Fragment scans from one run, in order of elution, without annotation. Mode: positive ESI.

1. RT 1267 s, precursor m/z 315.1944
ions = [(69.0359, 281), (133.1028, 293), (156.9015, 318), (199.0942, 239), (232.8958, 129), (241.1234, 394), (269.0037, 555), (282.0497, 426), (315.1923, 999)]

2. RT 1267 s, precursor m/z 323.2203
ions = [(111.0799, 999), (121.0931, 596), (122.9725, 450), (131.0762, 310), (145.1025, 163)]

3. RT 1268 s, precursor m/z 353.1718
ions = [(137.0936, 373), (160.0844, 538), (258.9598, 171), (293.1107, 546), (318.2169, 758), (353.1680, 999)]

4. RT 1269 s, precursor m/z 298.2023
ions = [(73.0501, 54), (190.0182, 86), (191.0038, 87), (191.9946, 174), (192.0038, 217), (203.0033, 45), (204.0008, 89), (208.0287, 45), (249.9943, 594), (266.0206, 281), (282.0542, 999)]

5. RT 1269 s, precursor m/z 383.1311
ions = [(79.0474, 46), (110.0572, 108), (136.0440, 60), (139.0397, 61), (173.0773, 101), (214.0819, 75), (216.1034, 172), (217.1060, 530), (244.0923, 804), (245.0954, 999), (245.1111, 436), (309.1005, 90), (309.1111, 350), (311.1200, 91), (340.1266, 95), (355.1247, 194), (355.1402, 242), (383.1258, 613)]

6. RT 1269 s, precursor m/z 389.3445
ions = [(73.0489, 293), (101.0615, 53), (129.0491, 120), (130.0538, 40), (133.0182, 20), (193.9751, 73), (250.9627, 86), (251.9654, 256), (265.0259, 143), (266.9933, 493), (268.0025, 839), (268.0233, 89), (282.0465, 252), (299.1763, 121), (356.0693, 999), (372.1207, 52)]

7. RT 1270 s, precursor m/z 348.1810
ions = [(117.0684, 46), (131.0783, 193), (151.0748, 519), (174.0729, 223), (189.0874, 116), (217.0781, 124), (277.2189, 70), (331.1857, 999)]

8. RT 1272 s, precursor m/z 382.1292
ions = [(55.9386, 11), (77.0421, 38), (125.9822, 33), (134.0562, 68), (170.0964, 133), (198.0949, 21), (216.1032, 118), (228.0635, 88), (244.0920, 999), (244.1095, 125)]

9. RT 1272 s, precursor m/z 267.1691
ions = [(55.9354, 125), (70.0675, 140), (77.0408, 49), (81.0430, 50), (110.9748, 59), (111.0545, 587), (111.0635, 88), (152.0971, 206), (153.0986, 414), (156.8926, 419), (165.1045, 322), (180.1268, 224), (181.1273, 562), (221.1612, 249), (223.1828, 999), (267.1669, 273)]

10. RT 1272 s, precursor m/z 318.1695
ions = [(107.0510, 84), (131.0811, 66), (144.0551, 42), (145.0650, 77), (159.0799, 320), (172.0678, 114), (178.1294, 62), (187.0739, 63), (187.0843, 48), (188.1030, 119), (202.1215, 91), (216.0978, 440), (216.1093, 220), (230.1228, 158), (244.1737, 91), (271.2886, 95), (272.1631, 999), (300.2122, 80)]

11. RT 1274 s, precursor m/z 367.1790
ions = [(109.0041, 544), (211.0604, 189), (367.1760, 999)]

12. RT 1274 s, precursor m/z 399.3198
ions = [(57.0763, 198), (71.0872, 331), (72.0848, 223), (93.0732, 506), (175.0146, 867), (252.1895, 625), (363.2933, 999), (381.3235, 512)]

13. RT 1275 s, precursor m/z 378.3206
ions = [(67.0570, 155), (79.0569, 95), (81.0709, 55), (109.1066, 48), (113.0964, 105), (149.1217, 56), (167.1488, 59), (173.0542, 40), (243.2133, 47), (261.2133, 74), (279.2325, 999), (297.2375, 419), (322.2033, 164), (324.2041, 109), (340.2059, 210), (340.2256, 112), (342.1975, 112), (360.1884, 86)]

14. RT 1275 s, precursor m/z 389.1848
ions = [(55.9365, 58), (69.0735, 43), (73.0456, 155), (74.0481, 67), (154.9675, 129), (208.0034, 186), (250.9640, 205), (251.9745, 41), (253.9429, 123), (266.0171, 84), (266.9984, 232), (267.9872, 169), (268.0068, 169), (356.0668, 999), (369.1505, 199), (371.2106, 199), (372.1105, 399), (389.1793, 739)]

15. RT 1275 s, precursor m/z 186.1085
ions = [(55.0545, 41), (55.0611, 123), (55.9392, 331), (56.9425, 514), (56.9687, 999), (67.0540, 121), (71.9506, 298), (79.0572, 180), (82.9806, 101), (84.0866, 68), (84.9597, 561), (93.0726, 107), (96.0387, 145), (97.9710, 164), (108.9986, 154), (139.0048, 87), (144.9956, 133), (168.1035, 96)]

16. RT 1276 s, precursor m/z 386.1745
ions = [(113.9789, 254), (147.9616, 131), (152.0284, 107), (156.9892, 108), (163.0823, 110), (183.0059, 146), (198.0370, 137), (221.0281, 129), (224.0488, 789), (225.0494, 130), (238.0621, 167), (240.0893, 251), (267.0631, 843), (268.0781, 141), (285.0930, 182), (286.0908, 999), (341.0878, 160), (368.1587, 166)]

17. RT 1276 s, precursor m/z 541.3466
ions = [(70.0691, 177), (150.0873, 214), (151.0792, 180), (342.2434, 170), (344.2606, 102), (439.2842, 365), (439.3004, 192), (439.3235, 115), (451.3004, 448), (457.3093, 999), (469.2968, 696), (469.3311, 119), (487.3098, 972), (487.3593, 122), (505.3241, 248), (523.3040, 126), (523.3239, 208), (523.3456, 735)]

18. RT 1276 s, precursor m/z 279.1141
ions = [(55.0564, 20), (57.0723, 21), (65.0410, 45), (67.0552, 45), (77.0418, 27), (81.0720, 40), (93.0350, 28), (93.0685, 17), (95.0855, 46), (107.0817, 21), (109.1058, 22), (121.0298, 101), (121.0948, 23), (149.0236, 999), (173.0528, 38), (201.0463, 189), (261.1043, 33), (261.2256, 26)]

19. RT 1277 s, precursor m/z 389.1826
ions = [(73.0489, 528), (84.9579, 54), (120.0875, 129), (133.0151, 68), (207.0375, 762), (250.9673, 559), (251.9695, 654), (267.0070, 865), (267.9944, 193), (268.0064, 819), (282.0565, 988), (356.0601, 500), (356.0751, 999), (389.1834, 813)]

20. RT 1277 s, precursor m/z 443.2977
ions = [(91.0563, 31), (383.2719, 999), (397.2050, 262), (397.2247, 131)]

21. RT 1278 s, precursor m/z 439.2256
ions = [(70.0676, 106), (121.0273, 46), (159.1156, 53), (393.1791, 807), (421.2984, 173), (439.2219, 999)]

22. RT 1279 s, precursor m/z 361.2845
ions = [(57.0726, 27), (91.0596, 46), (135.0847, 42), (136.1013, 84), (140.9290, 14), (148.0988, 29), (149.1065, 58), (163.1110, 61), (163.1263, 46), (177.1334, 95), (188.1030, 66), (301.1275, 41), (343.2722, 280), (361.2826, 999)]

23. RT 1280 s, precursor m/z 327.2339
ions = [(77.0433, 141), (80.9779, 66), (87.0968, 109), (98.9835, 999), (152.0617, 468), (168.0490, 170), (174.9886, 135), (175.0004, 39), (202.0753, 41), (215.0141, 128), (215.0254, 128), (251.0451, 601), (281.1462, 98)]

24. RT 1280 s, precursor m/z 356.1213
ions = [(62.0584, 84), (62.0659, 126), (81.0738, 144), (119.0903, 290), (140.0549, 126), (159.1140, 302), (161.0958, 67), (167.0536, 481), (195.0489, 817), (249.1884, 252), (264.1087, 259), (292.1101, 999), (310.1100, 94), (310.1336, 281), (320.2695, 190), (338.1097, 879)]

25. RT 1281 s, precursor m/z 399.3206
ions = [(71.0907, 37), (72.0838, 93), (81.0691, 65), (101.0566, 58), (145.0993, 17), (167.0640, 37), (175.0099, 19), (240.1680, 111), (346.2615, 80), (346.2751, 178), (363.3014, 276), (364.2805, 55), (381.2023, 112), (381.3077, 308), (399.3197, 999)]

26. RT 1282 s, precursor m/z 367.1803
ions = [(149.0236, 178), (161.0280, 185), (187.0652, 999), (307.8580, 513)]

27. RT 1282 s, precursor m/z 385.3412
ions = [(55.0613, 35), (72.0840, 231), (91.0503, 45), (95.0841, 92), (163.1157, 30), (349.3054, 177), (350.3011, 953), (367.2388, 91), (367.3167, 431), (367.3348, 318), (367.3540, 91), (368.3078, 91), (385.3431, 999)]

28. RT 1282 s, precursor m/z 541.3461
ions = [(70.0662, 125), (135.0758, 65), (147.0793, 272), (149.0511, 46), (150.0917, 183), (191.0996, 207), (273.1773, 247), (344.2530, 208), (439.2868, 979), (439.3097, 157), (451.3180, 595), (457.2878, 999), (457.3220, 479), (487.3027, 743), (487.3316, 248), (523.3260, 385), (523.3516, 385)]

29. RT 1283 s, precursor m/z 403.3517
ions = [(133.1005, 121), (295.0823, 225), (350.3109, 98), (367.2345, 50), (385.0682, 154), (385.3347, 462), (403.3504, 999)]

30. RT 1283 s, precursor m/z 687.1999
ions = [(221.0805, 242), (342.0281, 225), (343.0114, 526), (355.2477, 77), (431.0990, 999), (432.0881, 338)]

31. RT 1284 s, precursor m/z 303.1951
ions = [(55.0561, 445), (81.0679, 540), (84.9641, 553), (105.0668, 999), (117.0678, 325), (129.0636, 170), (133.9265, 174), (135.1238, 697), (141.0631, 178), (145.1018, 361), (149.0967, 916), (157.1006, 376), (159.1138, 189)]

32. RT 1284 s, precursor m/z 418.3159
ions = [(133.0973, 67), (155.1055, 108), (209.0794, 83), (304.1422, 101), (336.1907, 106), (336.1993, 159), (337.2320, 53), (371.2138, 389), (372.2073, 722), (372.2239, 999)]

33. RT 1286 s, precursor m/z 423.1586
ions = [(183.0040, 56), (185.0093, 75), (203.0536, 59), (211.0368, 100), (239.0516, 160), (243.0768, 86), (253.0430, 109), (255.0663, 66), (267.0659, 101), (280.2341, 138), (323.2035, 99), (333.1523, 525), (349.1397, 257), (351.1519, 798), (369.1713, 607), (369.1926, 53), (377.2172, 160), (387.1762, 999)]

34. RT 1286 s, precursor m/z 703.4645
ions = [(209.0858, 12), (237.0806, 15), (317.1782, 13), (335.1893, 117), (353.2014, 64), (371.2098, 999), (389.2135, 15), (701.2334, 10), (703.4677, 750)]

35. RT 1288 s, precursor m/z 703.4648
ions = [(209.0823, 11), (223.0996, 13), (237.0805, 19), (317.1845, 15), (335.1890, 105), (353.2005, 65), (370.0250, 12), (371.2084, 999), (389.2192, 15), (703.4620, 561)]

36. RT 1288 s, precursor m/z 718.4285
ions = [(224.0483, 95), (228.0448, 48), (240.0814, 53), (267.0645, 38), (268.0715, 47), (284.0648, 46), (286.0836, 382), (342.1847, 101), (370.1788, 39), (386.1724, 551), (387.1879, 161), (546.3124, 94), (546.3367, 43), (560.3080, 58), (618.3380, 66), (700.4222, 29), (716.1346, 32), (718.4260, 999)]

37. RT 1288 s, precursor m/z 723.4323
ions = [(201.0237, 21), (203.0377, 21), (353.1349, 18), (370.1436, 19), (371.1521, 169), (373.1752, 151), (389.1879, 77), (389.2000, 130), (390.1785, 24), (390.1960, 39), (391.1762, 999), (723.4380, 236)]

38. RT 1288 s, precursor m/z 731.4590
ions = [(281.0721, 66), (355.2379, 505), (355.2624, 149), (363.1958, 75), (377.2246, 868), (379.1998, 167), (381.1950, 270), (399.1184, 210), (399.1860, 79), (399.2100, 237), (399.2523, 105), (657.4211, 101), (703.4679, 35), (711.4114, 228), (711.4272, 140), (711.4593, 999), (731.4567, 107)]

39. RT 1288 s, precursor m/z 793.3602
ions = [(461.2627, 56), (497.1314, 29), (595.2562, 42), (599.2577, 74), (656.2727, 83), (657.2701, 72), (657.3118, 138), (675.1779, 45), (727.4308, 134), (737.3835, 76), (747.4016, 47), (747.4324, 24), (747.4612, 112), (754.9556, 59), (755.3473, 24), (757.3348, 113), (757.3898, 999), (793.3503, 61)]

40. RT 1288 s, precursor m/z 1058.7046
ions = [(393.1806, 72), (394.2004, 36), (725.4329, 347), (725.4625, 137), (725.4879, 32), (726.3853, 32), (726.4443, 999), (726.4851, 24)]

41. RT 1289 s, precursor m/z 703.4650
ions = [(209.0800, 10), (223.1006, 12), (237.0770, 11), (317.1786, 17), (335.1882, 103), (353.2010, 68), (370.0249, 12), (371.2103, 999), (389.2218, 16), (703.4630, 555)]

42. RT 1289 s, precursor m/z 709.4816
ions = [(303.1945, 13), (321.2005, 30), (323.1993, 15), (339.2130, 114), (341.1973, 35), (355.2396, 43), (357.2195, 118), (359.1689, 43), (359.2177, 16), (371.2088, 17), (376.2151, 10), (377.2280, 999), (689.4802, 191), (709.4744, 46)]

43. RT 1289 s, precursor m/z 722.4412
ions = [(170.9971, 64), (253.0489, 78), (351.1674, 61), (369.1579, 47), (370.1485, 220), (370.1643, 189), (371.2053, 205), (372.1584, 158), (387.9602, 97), (388.1908, 129), (389.1660, 402), (389.1863, 883), (390.1911, 999), (722.4407, 924)]

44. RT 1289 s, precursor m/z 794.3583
ions = [(371.2026, 71), (424.1159, 76), (462.2151, 79), (462.2895, 59), (556.2025, 174), (597.2576, 45), (656.2897, 94), (656.3183, 71), (658.2748, 95), (748.4033, 126), (748.4149, 76), (756.3470, 25), (756.3709, 456), (756.4056, 51), (758.3820, 999), (794.3608, 117)]

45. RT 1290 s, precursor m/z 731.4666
ions = [(355.2466, 909), (371.1965, 25), (377.2140, 499), (377.2381, 115), (379.1992, 215), (381.1844, 75), (381.2033, 247), (387.1912, 100), (399.1565, 178), (399.1805, 127), (399.2167, 485), (399.2355, 127), (711.4539, 999), (731.4622, 580)]

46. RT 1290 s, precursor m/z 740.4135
ions = [(265.0466, 40), (265.0549, 32), (297.2537, 28), (308.0508, 43), (308.0709, 151), (355.2444, 812), (364.1729, 15), (408.1731, 16), (409.1545, 32), (568.2825, 10), (640.3171, 10), (740.4128, 999)]

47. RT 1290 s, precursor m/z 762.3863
ions = [(283.0441, 262), (330.0424, 543), (330.0583, 283), (355.2469, 999), (376.0398, 403), (377.2263, 929), (393.1987, 206), (430.0934, 108), (430.1929, 323), (642.3131, 659), (662.3099, 268), (726.4586, 855), (727.4014, 561), (742.3533, 283), (742.3710, 878), (742.4060, 849)]

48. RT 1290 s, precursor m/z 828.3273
ions = [(355.2431, 95), (410.1542, 51), (425.1206, 26), (496.2101, 174), (598.2460, 31), (656.2620, 161), (656.2969, 232), (756.3813, 999), (756.4261, 69), (782.3513, 70)]

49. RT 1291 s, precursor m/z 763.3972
ions = [(147.0628, 24), (297.2407, 34), (333.2766, 108), (355.2337, 336), (355.2527, 112), (371.2201, 76), (431.1863, 329), (431.2317, 82), (671.3532, 154), (707.3768, 211), (725.4287, 533), (725.4721, 160), (743.3361, 162), (743.3923, 999)]

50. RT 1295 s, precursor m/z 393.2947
ions = [(109.0647, 155), (149.0256, 999), (150.0305, 365)]

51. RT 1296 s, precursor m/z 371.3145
ions = [(57.0764, 23), (73.0485, 251), (101.0604, 38), (111.0454, 24), (129.0539, 55), (133.0127, 57), (147.0645, 60), (178.9667, 52), (222.9394, 88), (248.9883, 230), (250.9666, 418), (265.0214, 86), (266.9985, 999), (268.9800, 45), (281.0369, 71), (281.0546, 126), (335.1950, 91), (355.0702, 412)]

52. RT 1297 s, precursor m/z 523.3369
ions = [(147.0831, 79), (150.0806, 40), (163.0804, 33), (171.1146, 34), (180.0975, 35), (255.1768, 31), (342.2460, 109), (344.2567, 48), (361.2752, 87), (371.2262, 69), (439.2984, 999), (451.2748, 55), (451.3052, 69), (469.2869, 42), (469.3137, 247), (487.3162, 94), (505.3233, 475), (523.3362, 781)]

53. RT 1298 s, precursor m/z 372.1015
ions = [(73.0489, 311), (74.0505, 126), (191.9981, 84), (248.9772, 58), (249.9949, 192), (250.9694, 135), (251.9682, 501), (266.9884, 129), (267.0026, 288), (267.9984, 999), (281.0470, 143), (282.0548, 61), (318.1771, 108), (336.1954, 478), (354.1953, 137), (356.0541, 115), (356.0744, 402), (356.0943, 69)]

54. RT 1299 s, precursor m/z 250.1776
ions = [(56.9447, 22), (84.0470, 81), (128.9481, 100), (144.9037, 35), (149.9084, 108), (250.1747, 999)]

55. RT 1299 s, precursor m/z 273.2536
ions = [(67.0571, 942), (81.0717, 777), (91.0501, 549), (93.0727, 208), (95.0887, 771), (109.0987, 451), (123.1152, 239), (175.1433, 381), (175.1620, 761), (193.1592, 999), (211.1669, 209), (228.1935, 869)]

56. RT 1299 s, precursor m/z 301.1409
ions = [(72.0787, 70), (74.0954, 35), (159.1181, 104), (183.0817, 223), (301.1411, 999)]

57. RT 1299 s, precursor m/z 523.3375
ions = [(70.0673, 62), (150.0893, 101), (151.0701, 82), (163.0613, 155), (180.0931, 126), (189.1313, 65), (342.2458, 87), (344.2523, 87), (371.2153, 91), (439.2495, 49), (439.2918, 999), (451.2755, 67), (469.2816, 94), (469.3035, 136), (487.2978, 52), (487.3185, 87), (505.3272, 580), (523.3334, 395)]

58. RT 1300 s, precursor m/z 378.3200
ions = [(67.0565, 59), (81.0660, 43), (81.0722, 119), (95.0919, 211), (107.0855, 99), (109.0990, 38), (121.0956, 26), (169.1215, 31), (261.2246, 233), (279.2274, 999), (297.2293, 83), (340.2112, 266)]

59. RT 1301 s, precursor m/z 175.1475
ions = [(53.9412, 79), (56.9650, 40), (92.8944, 232), (92.9017, 999), (133.0906, 123)]

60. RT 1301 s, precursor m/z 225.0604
ions = [(65.0418, 27), (67.0586, 41), (73.0499, 42), (95.0881, 64), (105.0309, 101), (120.9480, 18), (120.9969, 36), (125.0683, 74), (133.0084, 57), (135.0125, 77), (164.9646, 64), (164.9854, 85), (165.9894, 42), (178.9770, 22), (190.9980, 91), (192.9969, 878), (209.0293, 999), (211.0081, 96)]

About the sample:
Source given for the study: vinegar
Mass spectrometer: Agilent 5977B,  TripleTOF5600
Material: commercial vinegar
Dataset: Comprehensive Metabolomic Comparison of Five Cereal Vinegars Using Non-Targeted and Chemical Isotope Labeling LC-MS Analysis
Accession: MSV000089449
